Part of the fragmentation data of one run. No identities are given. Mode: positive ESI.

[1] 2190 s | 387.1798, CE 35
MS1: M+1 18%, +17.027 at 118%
{"mz_array": [281.1225,263.0542,127.0409,119.0977,265.1942,233.0971,369.2000,245.1523,145.0760,137.0937,377.9424,223.1773,185.1348,202.9649], "intensity_array": [100,60,40,37,35,26,21,13,13,11,5,5,4,3]}

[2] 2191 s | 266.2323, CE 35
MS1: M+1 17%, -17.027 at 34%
{"mz_array": [238.0356,249.0385,202.0543,250.1348,251.0396,166.0837,239.2260,167.0998,175.1962,174.0835,196.9954], "intensity_array": [100,73,43,16,13,10,8,7,5,3,3]}

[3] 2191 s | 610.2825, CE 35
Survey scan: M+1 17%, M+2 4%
{"mz_array": [448.1791,397.2672,398.3074,449.3369,577.2960,195.1532,436.0840,368.1755,365.2177,578.3436,236.2219,366.2177,174.2050,437.1144], "intensity_array": [100,97,25,23,22,15,15,12,12,10,7,5,3,3]}

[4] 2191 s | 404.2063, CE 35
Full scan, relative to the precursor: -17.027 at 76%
{"mz_array": [396.0758,387.2273,332.2459,355.0182,376.2688,388.9571,130.0928,385.0592,229.1684,373.1976,368.7631], "intensity_array": [100,93,49,38,28,27,19,13,13,7,6]}

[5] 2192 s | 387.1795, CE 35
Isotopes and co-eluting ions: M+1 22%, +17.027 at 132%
{"mz_array": [281.0659,263.0435,265.2278,119.1415,127.1084,233.1281,145.1426,369.1474,245.1042,202.8588,283.1356,366.9916], "intensity_array": [100,86,41,38,36,25,13,9,9,5,3,3]}

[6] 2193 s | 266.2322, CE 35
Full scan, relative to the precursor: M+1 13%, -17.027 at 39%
{"mz_array": [238.0350,248.9901,202.0000,251.1185,166.1913,250.1222,167.0936,173.9986], "intensity_array": [100,84,58,15,12,9,6,5]}

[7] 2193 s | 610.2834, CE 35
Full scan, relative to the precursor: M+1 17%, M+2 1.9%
{"mz_array": [448.2182,397.2410,398.2269,449.3008,577.3057,195.1103,436.1024,578.2657,365.2488,368.2201,236.2311,437.2869,369.1677,366.2682,434.3510,174.2098], "intensity_array": [100,97,40,39,20,17,15,14,12,12,8,6,5,5,4,3]}

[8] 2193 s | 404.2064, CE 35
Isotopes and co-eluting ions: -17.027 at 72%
{"mz_array": [385.6574,386.8282,389.2342,359.1931,375.8494,318.2979,153.9835,186.8696,360.3991,287.3299,308.1809], "intensity_array": [100,58,43,35,29,24,20,14,10,9,7]}

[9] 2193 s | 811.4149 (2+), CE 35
{"mz_array": [736.6059,680.0708,737.4839,788.5847,1164.4573,1165.5449,666.0460,722.6065,681.0106,787.7943,793.6433,1065.4844,1222.5991,1221.5225,727.6153,801.9282,1066.5327,666.8707], "intensity_array": [100,49,20,17,13,13,11,11,8,8,8,7,6,5,5,5,4,4]}

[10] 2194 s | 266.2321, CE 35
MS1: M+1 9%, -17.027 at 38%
{"mz_array": [237.9994,201.9883,250.9984,165.9743,250.1282,174.0296,167.0110,223.0409,249.2667,248.1581], "intensity_array": [100,51,13,11,10,8,7,7,7,5]}

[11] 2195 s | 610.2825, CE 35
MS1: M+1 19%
{"mz_array": [448.2330,397.2789,449.2366,398.2715,577.2916,195.1766,436.2299,578.3741,365.2491,368.2364,236.2427,366.3430,437.2283], "intensity_array": [100,98,34,33,21,17,13,12,12,12,7,5,5]}

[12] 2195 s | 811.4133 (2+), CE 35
{"mz_array": [736.6878,680.1599,737.4847,788.2002,1165.5957,680.9829,666.1605,722.7175,1164.5173,788.9778,793.1989,794.0622,1066.5261,1221.5520,1222.6212,1065.5067,802.1350,1166.6132], "intensity_array": [100,47,32,21,17,16,15,15,11,7,7,6,6,6,6,6,6,6]}

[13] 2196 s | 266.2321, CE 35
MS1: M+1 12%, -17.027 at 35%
{"mz_array": [238.0074,202.0873,166.1133,251.1019,167.0630,174.1708,249.9313], "intensity_array": [100,57,13,12,11,9,5]}

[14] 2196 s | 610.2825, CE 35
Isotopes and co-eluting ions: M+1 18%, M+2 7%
{"mz_array": [397.2956,448.2677,398.2917,449.2722,577.2798,436.1072,195.1584,578.3506,365.2187,368.2668,236.2368,366.2380,592.2180,437.1906,369.2913], "intensity_array": [100,99,30,27,22,17,16,12,11,11,8,6,4,3,3]}

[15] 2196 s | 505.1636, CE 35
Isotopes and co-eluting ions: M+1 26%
{"mz_array": [253.2015,487.3722,440.5044,393.1136,469.4144,496.3316,461.7704,434.0323,485.5629,432.9594,488.3055,248.7632,377.0914,385.0495,462.4819,283.9703,184.2100,362.3279], "intensity_array": [100,38,16,14,10,9,8,7,7,6,6,5,5,5,5,4,3,3]}

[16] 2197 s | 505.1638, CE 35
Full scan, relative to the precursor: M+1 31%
{"mz_array": [253.2040,459.3945,476.9941,431.1757,487.2719,416.3995,231.2016,438.0536,496.1558,420.4924,351.8952,321.3624,393.2526,381.2316,410.7985,470.4162,391.8562,327.2440], "intensity_array": [100,12,12,11,7,7,7,7,6,5,5,5,4,4,4,4,4,4]}

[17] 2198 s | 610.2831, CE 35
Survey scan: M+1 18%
{"mz_array": [448.1949,397.2250,398.2075,449.2632,577.2835,195.0828,436.1587,578.3929,368.1307,365.2368,236.1777,366.2370,437.1996,592.2717,174.1744], "intensity_array": [100,91,33,30,26,13,12,12,12,11,8,7,4,4,3]}

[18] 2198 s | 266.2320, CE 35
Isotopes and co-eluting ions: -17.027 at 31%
{"mz_array": [238.0476,202.0709,251.0593,166.1698,250.0948,222.9835,174.1276,167.1555], "intensity_array": [100,59,22,18,17,6,4,4]}

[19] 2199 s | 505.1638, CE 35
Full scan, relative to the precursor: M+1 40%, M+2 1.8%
{"mz_array": [487.2743,253.1809,403.1648,281.2328,478.1779,357.2416,445.2135,343.0558,379.2880,446.2642,461.5418,345.8655,254.1283,486.4562,417.3850,407.3391,210.9192,449.1935], "intensity_array": [100,38,38,35,28,25,23,21,20,19,15,12,10,10,9,8,8,6]}

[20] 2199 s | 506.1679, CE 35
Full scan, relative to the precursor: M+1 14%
{"mz_array": [253.1948,254.1320,380.1412,497.6008,292.2228,459.6913,432.3464,487.3582,488.3995,444.0251,339.9699,309.1808,474.0619,456.1695,462.4037,434.9507,394.2630,378.0499], "intensity_array": [100,70,37,15,9,9,8,6,6,6,5,5,5,4,4,4,4,3]}

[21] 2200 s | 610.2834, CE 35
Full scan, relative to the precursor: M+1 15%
{"mz_array": [448.2720,397.2516,398.1927,449.2345,577.2844,436.1489,195.1500,365.2679,368.1639,578.3793,236.1590,366.2209,592.2328,434.2206], "intensity_array": [100,96,26,22,22,17,13,11,10,10,7,5,3,3]}

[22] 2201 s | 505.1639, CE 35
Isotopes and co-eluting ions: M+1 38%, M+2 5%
{"mz_array": [487.4046,441.2463,438.1303,477.3781,340.1061,389.9612,170.8107,425.1620,458.9338,377.1395,416.1961,245.9431,476.3938,393.2781,357.0369], "intensity_array": [100,29,28,22,20,19,18,14,12,12,12,10,8,7,5]}

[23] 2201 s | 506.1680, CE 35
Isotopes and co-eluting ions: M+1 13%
{"mz_array": [253.0933,254.1284,488.2612,220.1631,460.2667,470.1844,375.3970], "intensity_array": [100,86,7,4,4,4,3]}

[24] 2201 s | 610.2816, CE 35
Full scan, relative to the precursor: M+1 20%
{"mz_array": [448.2247,397.3038,449.3067,398.2924,577.2462,195.1976,436.1946,365.2489,368.1833,578.4069,236.2191,366.2260,592.2449,437.2468], "intensity_array": [100,97,29,26,21,15,14,12,12,9,7,5,4,4]}

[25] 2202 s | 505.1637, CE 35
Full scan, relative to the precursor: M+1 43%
{"mz_array": [253.1239,445.3174,487.2658,486.5859,339.1707,406.8598,383.9315,245.0221,311.0845,193.1424,490.1633,335.2243,351.3554,311.9021,340.2051,364.3015,401.0026,357.0860], "intensity_array": [100,34,29,28,27,23,23,22,19,18,17,16,15,13,11,10,8,7]}

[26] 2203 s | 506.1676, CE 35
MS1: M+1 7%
{"mz_array": [253.1424,254.1422,488.2962,486.7800,474.7789,461.2159,349.3084], "intensity_array": [100,86,8,5,5,4,3]}

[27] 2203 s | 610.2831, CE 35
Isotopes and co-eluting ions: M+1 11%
{"mz_array": [448.2050,397.2754,449.1852,398.2916,577.2956,195.2033,436.1620,365.2621,578.3270,368.2010,236.1679,366.3462,437.1848], "intensity_array": [100,92,31,24,22,14,11,11,11,10,7,5,4]}

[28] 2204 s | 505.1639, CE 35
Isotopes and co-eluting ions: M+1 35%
{"mz_array": [277.1801,253.1054,460.9417,399.7253,334.3683,286.2569,485.9437,332.9097,485.1526,445.7975,413.3573,227.2483,477.1091,486.5670,415.3402,157.1145,340.4041,203.1503], "intensity_array": [100,81,74,58,57,40,40,34,34,32,29,28,28,27,25,23,22,20]}

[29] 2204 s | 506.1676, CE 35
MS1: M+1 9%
{"mz_array": [253.0928,254.1170,488.2807,487.3981,352.3114,249.1729,187.0753,183.8604,389.1620,473.7716,206.8515], "intensity_array": [100,76,18,13,6,4,4,4,4,3,3]}

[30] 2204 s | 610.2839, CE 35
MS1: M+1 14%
{"mz_array": [448.2088,397.2100,398.2130,577.2866,449.2387,195.0928,436.1855,368.2266,365.2209,578.3641,236.2023,366.2542,437.3112,434.2097,592.2057], "intensity_array": [100,98,28,25,25,15,15,12,12,9,7,5,4,3,3]}

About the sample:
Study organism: Brassica oleracea var. capitata
Instrument: LTQ-FT (Thermo Fisher Scientific)
Sample: cultivar: YR Tenkuu; organism: Brassica oleracea var. capitata; tissue: leaf
Dataset: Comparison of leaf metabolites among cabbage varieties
